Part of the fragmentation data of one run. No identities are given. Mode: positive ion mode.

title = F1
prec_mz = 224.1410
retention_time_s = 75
         m/z    abundance
-------------------------
     166.059          144
     165.055          999
     148.955           52
     141.954           45
     138.973           46
     133.948           41
     121.066          229
     119.050           67
     113.964          101
     101.950           95
      97.970           91
      93.071          314
      79.055           76

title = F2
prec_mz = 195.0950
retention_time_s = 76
         m/z    abundance
-------------------------
     181.099          102
     163.088          133
     139.069           82
     138.067          999
     136.933           55
     135.093           52
     135.047          102
     134.955          214
     133.949          433
     121.076           83
     118.926          277
     115.938           79
     113.965          140
     110.072           77
      72.937           60

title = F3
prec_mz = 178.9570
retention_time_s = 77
         m/z    abundance
-------------------------
     163.088           74
     141.960          348
     140.998           67
     139.962           54
     139.000          858
     137.967           53
     136.928           82
     134.957          290
     123.978           55
     120.990          127
     116.005          309
     113.964           74
     108.997           54
     107.002          332
     100.930           95
      98.961           51
      97.994          123
      97.969          999
      95.975          167
      84.961          148
      79.021           58
      56.942           72

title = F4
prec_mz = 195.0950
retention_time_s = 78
         m/z    abundance
-------------------------
     181.096          114
     163.087          144
     139.068           52
     138.067          999
     135.092           42
     135.043          117
     134.957          153
     133.950          349
     121.076           62
     118.925          258
     115.939           66
     113.965          113
     110.072           44
      72.937           67

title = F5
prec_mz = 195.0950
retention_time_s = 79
         m/z    abundance
-------------------------
     139.067           52
     138.067          999
     136.933           66
     135.043          104
     134.955          205
     133.949          446
     118.925          213
     115.938           49
     113.965          170
     110.073           44
      72.937           77

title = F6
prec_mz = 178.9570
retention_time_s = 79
         m/z    abundance
-------------------------
     157.014           46
     141.960          395
     139.963           51
     139.002          771
     134.956          390
     123.977           60
     120.991          253
     116.005          131
     113.965          163
     108.996           73
     107.002          357
     100.930           69
      99.989           63
      97.998          103
      97.990           63
      97.969          999
      95.974           98
      90.978           56
      86.003           40
      84.959           95
      76.997          106

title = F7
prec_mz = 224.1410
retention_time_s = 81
         m/z    abundance
-------------------------
     182.964           66
     166.057           62
     165.055          999
     141.958           55
     141.941           40
     121.065          373
     119.049           41
     101.950          109
      97.970          125
      93.071          268
      79.056           64
      60.082           43

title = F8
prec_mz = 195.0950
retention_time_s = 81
         m/z    abundance
-------------------------
     139.070           60
     138.067          999
     136.931           65
     135.944           42
     135.045          110
     134.955          174
     133.949          429
     118.924          273
     115.939           77
     114.948           40
     113.965          198
     110.072           66
     105.918           41
      72.937           53

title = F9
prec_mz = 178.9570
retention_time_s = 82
         m/z    abundance
-------------------------
     157.014           52
     141.959          455
     140.997           59
     139.000          619
     134.957          288
     120.991          167
     118.933           41
     116.005          214
     113.964           85
     108.996           83
     107.000          338
     100.933           66
      99.991           40
      98.963          143
      97.997          137
      97.969          999
      95.975          104
      91.053           42
      86.005           45
      84.959          156
      61.010           43

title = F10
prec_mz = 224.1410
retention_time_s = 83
         m/z    abundance
-------------------------
     208.078           53
     207.076          163
     190.050           47
     182.964           43
     167.053           52
     166.052          349
     165.055          999
     150.945           41
     142.951           42
     136.041          221
     121.065          288
     119.049           71
     113.963           48
     101.951           64
     101.922           44
      97.972           53
      93.070          367
      79.055           40
      60.081           42

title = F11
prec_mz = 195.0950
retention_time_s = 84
         m/z    abundance
-------------------------
     180.065          365
     166.048           40
     139.068          101
     138.066          999
     136.932           59
     136.075           55
     135.044          117
     134.956          185
     133.949          367
     118.926          232
     115.938           53
     113.965          134
     110.072           76
      72.938           65

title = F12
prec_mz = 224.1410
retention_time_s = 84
         m/z    abundance
-------------------------
     166.054          249
     165.056          999
     141.939           42
     137.963           41
     136.041           72
     133.953           49
     121.065          244
     101.949           46
     101.924           42
      93.070          318
      91.053           42
      79.055           64

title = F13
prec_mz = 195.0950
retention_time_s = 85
         m/z    abundance
-------------------------
     180.063           60
     139.069           82
     138.067          999
     136.933           67
     135.045          103
     134.956          178
     133.949          451
     118.925          247
     115.939           63
     113.964          191
     110.073           65
      72.937           86

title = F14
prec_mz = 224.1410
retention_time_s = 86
         m/z    abundance
-------------------------
     166.059          193
     165.914           59
     165.055          999
     142.979           45
     133.947           48
     122.068           45
     121.066          466
     119.048           51
     101.949          145
      97.969          100
      93.070          362
      79.055           61
      58.065           44

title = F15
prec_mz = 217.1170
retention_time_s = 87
         m/z    abundance
-------------------------
     202.107          189
     184.098          117
     179.961           55
     178.968           45
     178.947          250
     142.085           48
     139.002          520
     136.933          247
     135.958           58
     134.957          999
     132.961           50
     101.951           64
      90.056          248

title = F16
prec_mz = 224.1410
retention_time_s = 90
         m/z    abundance
-------------------------
     219.019          103
     187.085           47
     181.071           90
     166.057          101
     165.055          999
     141.959           53
     138.067           63
     137.002           88
     122.068           42
     121.065          246
     119.049           62
     116.005           44
     107.000           73
     101.949           79
      97.969          131
      93.070          260
      79.054           49
      79.023           44
      58.065           46

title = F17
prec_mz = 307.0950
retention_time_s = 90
         m/z    abundance
-------------------------
     270.006           75
     251.995          679
     250.985           86
     249.999           71
     233.984          209
     230.916          109
     219.019          163
     205.990          246
     181.072          134
     181.050           99
     164.999          134
     163.040           85
     140.043           70
     139.040          999
     138.065           42

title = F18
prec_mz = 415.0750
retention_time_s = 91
         m/z    abundance
-------------------------
     399.080          146
     373.970           57
     373.048           78
     373.011           54
     372.049          277
     332.969          629
     331.966           67
     327.962           95
     325.019           70
     317.985           46
     314.998           58
     314.964           71
     314.948           87
     219.021           52
     181.067           43
     139.071           90
     138.066          999
     110.073          108

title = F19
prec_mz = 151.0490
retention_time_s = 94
         m/z    abundance
-------------------------
     136.038          277
     135.046           44
     133.029          298
     125.058           46
     124.050           47
     123.045          416
     113.964          999
     111.984           46
     111.969           87
     107.049           46
      95.049           44
      72.937          527

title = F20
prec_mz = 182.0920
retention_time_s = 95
         m/z    abundance
-------------------------
     164.069           57
     163.063           53
     163.041           44
     155.055           64
     154.050          999
     153.043          946
     141.959          191
     138.090           45
     138.066           58
     136.038          114
     121.066           41
     110.060          376
     100.932           51
      97.969          506
      92.052           40

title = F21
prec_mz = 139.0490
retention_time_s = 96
         m/z    abundance
-------------------------
     121.972           95
     121.079          182
     121.029          324
     116.007           77
     111.045          350
     102.014          762
     100.957          304
      98.984          144
      98.961          999
      98.016           57
      96.967           47
      95.011           68
      93.037          109
      86.006          234
      83.049          109
      80.974           52
      80.948           64
      76.998          148
      67.993          134
      65.038          113
      60.988          119
      57.937           47

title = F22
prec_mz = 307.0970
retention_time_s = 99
         m/z    abundance
-------------------------
     248.973          176
     230.917           94
     225.955           85
     208.947           40
     207.946          317
     204.981           64
     181.048           67
     163.956           72
     163.040          123
     151.039           61
     140.043           81
     139.040          999

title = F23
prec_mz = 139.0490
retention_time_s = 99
         m/z    abundance
-------------------------
     116.894           90
     116.009          109
     111.046          322
     111.037           79
     109.028           82
     107.002          182
     102.014          999
     100.958          507
      98.984          253
      98.961          999
      97.993           91
      97.967          118
      96.962          131
      86.008          123
      86.000          160
      80.974          120
      80.942          107
      79.023           79
      76.999          177
      68.994           98
      67.989          101
      60.985          124

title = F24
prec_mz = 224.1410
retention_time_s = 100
         m/z    abundance
-------------------------
     166.059          115
     165.055          999
     165.019           44
     141.956           52
     121.065          283
     101.949           44
      97.969          101
      94.071           52
      93.070          272

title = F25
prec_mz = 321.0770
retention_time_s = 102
         m/z    abundance
-------------------------
     305.065          239
     303.048          156
     276.056           48
     275.055          202
     257.047           66
     229.050           76
     205.047           41
     183.030          152
     167.035           51
     155.034           89
     153.019           69
     151.039          125
     140.043          117
     139.040          999
     125.024          110

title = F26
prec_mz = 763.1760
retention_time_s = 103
         m/z    abundance
-------------------------
     593.132          147
     576.120          108
     575.118          289
     468.100          120
     467.097          372
     455.098          222
     450.089           92
     449.085          259
     438.087           89
     437.086          281
     426.088          119
     425.085          516
     407.076           88
     299.055          106
     287.055          350
     277.069          231
     275.055          259
     164.043           86
     163.039          606
     153.020          517
     140.041           84
     139.040          999

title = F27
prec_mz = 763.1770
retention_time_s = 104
         m/z    abundance
-------------------------
     593.129          134
     576.120           84
     575.119          232
     468.101           73
     467.096          333
     455.098          197
     450.089           76
     449.086          243
     438.090           80
     437.086          306
     426.089          100
     425.087          470
     407.076           78
     329.065           77
     287.055          189
     277.071          212
     275.055          264
     261.040           81
     163.039          560
     153.019          485
     140.042           80
     139.039          999

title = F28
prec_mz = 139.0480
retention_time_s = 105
         m/z    abundance
-------------------------
     121.974          106
     121.031           82
     120.027           96
     116.974           65
     111.046          505
     110.073           57
     107.001           90
     102.013          999
     100.956          315
      98.985          263
      98.962          923
      97.969           87
      96.960          106
      93.034          230
      86.002          229
      80.944           75
      79.022          112
      76.999           86
      68.997           58
      67.993           79
      67.013           97
      60.985           74

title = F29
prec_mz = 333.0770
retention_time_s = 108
         m/z    abundance
-------------------------
     208.977           40
     182.055           45
     181.050          411
     179.965           65
     164.042           82
     163.039          827
     154.022           70
     153.019          999
     139.039           63

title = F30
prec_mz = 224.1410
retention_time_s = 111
         m/z    abundance
-------------------------
     166.056           96
     165.056          999
     164.022           53
     141.960           92
     138.975           53
     137.964           48
     126.032           53
     121.065          170
     101.951           73
      97.969          211
      93.070          338
      79.054           57

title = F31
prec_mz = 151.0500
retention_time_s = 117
         m/z    abundance
-------------------------
     134.029           42
     133.028          190
     123.046          440
     113.964          999
     111.969           57
      95.052           54
      72.937          481

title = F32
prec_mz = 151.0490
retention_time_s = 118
         m/z    abundance
-------------------------
     133.029           65
     123.045          203
     113.964          999
     111.968           87
      72.937          432
      70.942           49

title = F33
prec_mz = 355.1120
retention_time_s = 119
         m/z    abundance
-------------------------
     314.037           73
     279.051          327
     216.055          151
     164.042          106
     163.040          999
     153.017           60
     145.028           52
     128.003           51

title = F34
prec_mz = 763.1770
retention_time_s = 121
         m/z    abundance
-------------------------
     595.101           97
     459.092           76
     444.100           86
     443.098          420
     426.090           75
     425.088          342
     407.077           80
     317.066          268
     306.068          159
     305.066          999
     299.057           98
     289.069          114
     288.059           80
     287.055          600
     277.070          205
     275.056          198
     263.055          194
     179.034          120
     155.034          180
     151.039          208
     139.039          288
     127.040           93

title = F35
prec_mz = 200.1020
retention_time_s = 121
         m/z    abundance
-------------------------
     160.992          111
     158.964          244
     158.949          136
     145.064           62
     140.956          205
     139.041          169
     134.860           67
     128.952           64
     117.934          718
     116.965          172
     116.928           64
     114.959           76
     112.957          137
     111.044           62
     100.072           60
      98.952           85
      97.968           63
      96.961          999
      89.942           81
      84.961          208
      72.938          127
      55.935          110

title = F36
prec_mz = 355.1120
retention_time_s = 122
         m/z    abundance
-------------------------
     315.959           45
     315.049           62
     315.001           95
     272.003           76
     261.084           53
     193.048           50
     181.050           61
     164.040          176
     163.040          999
     153.016           84
     139.038          103
     103.075           42
      89.037           67
      79.879           41

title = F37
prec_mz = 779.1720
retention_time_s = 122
         m/z    abundance
-------------------------
     761.131          155
     743.121          140
     725.113           89
     610.126          109
     609.125          280
     592.118          149
     591.114          326
     574.105          136
     573.102          384
     563.119           96
     556.095           66
     555.094          174
     545.106          122
     441.083           59
     435.073           77
     333.061           78
     289.072          110
     259.060           77
     163.040           61
     154.021          105
     153.019          999
     139.040          551

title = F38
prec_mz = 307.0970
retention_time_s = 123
         m/z    abundance
-------------------------
     181.051          102
     169.051           49
     163.040           98
     151.039           64
     140.044          100
     139.040          999

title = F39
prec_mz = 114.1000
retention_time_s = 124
         m/z    abundance
-------------------------
      97.061          222
      89.040          143
      83.934           96
      77.039          235
      74.096           96
      73.046           53
      72.936          999
      72.045          905
      59.073          182
      58.065          123

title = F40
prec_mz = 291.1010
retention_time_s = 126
         m/z    abundance
-------------------------
     207.065          146
     165.055          214
     147.045          161
     140.043           81
     139.040          999
     123.045          438

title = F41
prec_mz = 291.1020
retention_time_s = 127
         m/z    abundance
-------------------------
     207.066          142
     165.055          178
     147.045          128
     140.043           75
     139.040          999
     124.048           40
     123.045          369

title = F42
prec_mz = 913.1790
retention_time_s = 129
         m/z    abundance
-------------------------
     745.139           63
     620.108           61
     619.109          257
     607.108          115
     576.121           70
     575.119          201
     468.101           61
     467.099          232
     455.098          141
     449.087          123
     437.086          145
     425.088           93
     333.060          306
     329.066           59
     299.056           47
     287.054           80
     277.071          283
     275.056          110
     163.040          142
     153.019          440
     140.044           53
     139.039          999

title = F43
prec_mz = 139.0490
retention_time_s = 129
         m/z    abundance
-------------------------
     123.043          324
     111.074          102
     111.057           55
     111.044          133
     110.072          999
     109.042          104
     109.030          170
     102.013          323
     100.958          135
      99.963           49
      98.984          114
      98.961          463
      97.037           67
      93.034           52
      86.004          120
      83.061          261
      81.037           57
      76.997           44
      69.044          171
      60.986           49

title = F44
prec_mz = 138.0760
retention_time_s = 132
         m/z    abundance
-------------------------
     123.043          181
     111.076           68
     111.056           82
     110.072          999
     109.039           88
     100.959           51
      98.962          208
      83.060          219
      69.044          136

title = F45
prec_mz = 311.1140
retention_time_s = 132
         m/z    abundance
-------------------------
     276.054          297
     245.048          189
     232.065          171
     208.977          702
     207.036          234
     203.068          592
     195.937          764
     195.078          219
     194.938          252
     194.081          618
     191.000          173
     179.941          445
     175.079          212
     167.953          176
     165.947          179
     165.932          326
     163.044          209
     153.019          269
     150.954          999
     150.016          169
     149.946          322
     139.033          209

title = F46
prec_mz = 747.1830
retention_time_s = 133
         m/z    abundance
-------------------------
     595.108          138
     428.105           72
     427.102          288
     425.087          182
     410.096           90
     409.092          358
     407.076           77
     301.071          327
     290.074          176
     289.071          999
     287.055          129
     275.055          119
     271.060          173
     261.075           87
     259.060           94
     248.063           72
     247.060          483
     163.040          171
     151.040          152
     139.040          388
     135.044           81
     127.040          175

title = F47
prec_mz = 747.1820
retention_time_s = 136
         m/z    abundance
-------------------------
     579.111          136
     443.098          294
     427.102          259
     426.091          117
     425.086          440
     409.092          328
     317.066          206
     305.066          429
     301.070          207
     290.074          196
     289.071          999
     288.059          107
     287.055          543
     275.054          270
     271.060          159
     263.056          115
     247.060          319
     163.039          142
     151.039          200
     139.040          383
     127.040          299
     123.044          181

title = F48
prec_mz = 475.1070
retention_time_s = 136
         m/z    abundance
-------------------------
     392.018           88
     347.026          107
     329.021           67
     323.069          128
     317.988           71
     306.068          176
     305.066          999
     287.054          145
     287.001          106
     277.074          131
     259.981           77
     259.064           64
     179.035           67
     175.108          295
     155.041           91
     155.026          114
     153.020          885
     151.038          155
     147.047          154
     140.044           94
     139.039          223
     127.041           65

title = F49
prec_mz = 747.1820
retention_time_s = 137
         m/z    abundance
-------------------------
     579.116          141
     443.097          346
     427.101          180
     426.094          119
     425.087          424
     409.093          360
     317.064          226
     305.066          410
     301.071          150
     299.054          121
     290.073          145
     289.071          999
     288.060          143
     287.055          603
     275.054          257
     247.060          163
     179.035          159
     153.018          163
     151.040          197
     139.040          399
     127.039          226
     123.045          180

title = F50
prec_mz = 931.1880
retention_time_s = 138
         m/z    abundance
-------------------------
     913.146          175
     895.135           87
     762.138           81
     761.134          200
     744.130           75
     743.120          268
     726.116           91
     725.111          235
     609.120           72
     592.117           84
     591.113          308
     574.107          154
     573.104          507
     556.098          117
     555.092          328
     435.071           72
     417.060          113
     333.063          136
     291.050           65
     154.022           70
     153.019          999
     139.040          251

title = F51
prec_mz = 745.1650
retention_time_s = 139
         m/z    abundance
-------------------------
     578.102          139
     577.099          503
     575.115          169
     557.103          132
     427.101          140
     426.089          264
     425.086          999
     419.077           76
     409.090          178
     408.080          109
     407.076          445
     397.092          120
     379.081          105
     301.070          104
     289.070          338
     287.055          124
     247.060          122
     179.033           67
     163.039           89
     153.019          613
     139.039          276
     127.040           72

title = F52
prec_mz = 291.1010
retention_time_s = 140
         m/z    abundance
-------------------------
     207.066          146
     165.055          213
     151.039           41
     147.044          197
     140.044           95
     139.039          999
     123.045          395

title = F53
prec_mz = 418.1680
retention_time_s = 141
         m/z    abundance
-------------------------
     400.139          129
     355.081           43
     327.087           57
     262.107          113
     251.111          160
     250.107          999
     205.049          170

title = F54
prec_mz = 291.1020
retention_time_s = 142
         m/z    abundance
-------------------------
     207.066          149
     165.055          211
     147.045          160
     140.043           78
     139.075           52
     139.040          999
     123.045          452

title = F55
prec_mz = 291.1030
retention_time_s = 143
         m/z    abundance
-------------------------
     207.065          153
     165.055          215
     147.045          167
     140.043           85
     139.074           41
     139.040          999
     124.048           40
     123.045          444

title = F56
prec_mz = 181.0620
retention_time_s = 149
         m/z    abundance
-------------------------
     165.019          107
     163.040           80
     141.960          361
     139.989           42
     139.040           82
     135.045           41
     113.964           87
     100.934          105
      98.962          124
      97.969          999

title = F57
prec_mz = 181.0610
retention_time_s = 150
         m/z    abundance
-------------------------
     181.064          118
     165.022           76
     163.040          277
     153.053           40
     141.959          363
     139.041           54
     135.044           89
     113.966           75
     100.957          110
     100.932           96
      98.962          146
      97.970          999
      95.974           59
      56.942           51

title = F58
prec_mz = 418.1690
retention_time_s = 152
         m/z    abundance
-------------------------
     400.140          151
     355.081           47
     327.086           58
     319.081           69
     262.107          108
     251.110          154
     250.108          999
     205.049          168

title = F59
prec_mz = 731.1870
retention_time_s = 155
         m/z    abundance
-------------------------
     691.004          184
     579.110          253
     578.103          297
     563.127          177
     427.098          616
     426.090          691
     425.085          576
     410.094          245
     409.088          621
     408.079          264
     407.074          254
     380.086          190
     301.074          237
     289.070          826
     288.063          159
     271.060          353
     163.039          182
     154.025          187
     153.020          999
     139.038          639
     127.039          241
     123.044          311

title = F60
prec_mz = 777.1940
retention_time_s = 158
         m/z    abundance
-------------------------
     610.123           60
     609.121          187
     472.104           42
     472.082           45
     471.094          256
     459.113           40
     459.087           60
     458.118           49
     457.112          235
     440.105           83
     439.103          357
     320.085          181
     319.082          999
     307.082          150
     302.076          101
     301.071          764
     290.074          100
     289.071          661
     163.040           73
     153.019           96
     151.040          121
     139.040          327

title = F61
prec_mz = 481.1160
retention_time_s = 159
         m/z    abundance
-------------------------
     320.048          185
     319.045          999

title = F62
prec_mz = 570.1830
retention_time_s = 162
         m/z    abundance
-------------------------
     401.143           48
     400.139          183
     263.110           82
     262.108          497
     251.111          154
     250.108          999
     205.050          101

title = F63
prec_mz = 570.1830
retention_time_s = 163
         m/z    abundance
-------------------------
     401.143           43
     400.139          187
     263.110           84
     262.107          513
     251.111          159
     250.107          999
     205.050          103

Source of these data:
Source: Camellia sinensis
This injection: material: green tea
Study: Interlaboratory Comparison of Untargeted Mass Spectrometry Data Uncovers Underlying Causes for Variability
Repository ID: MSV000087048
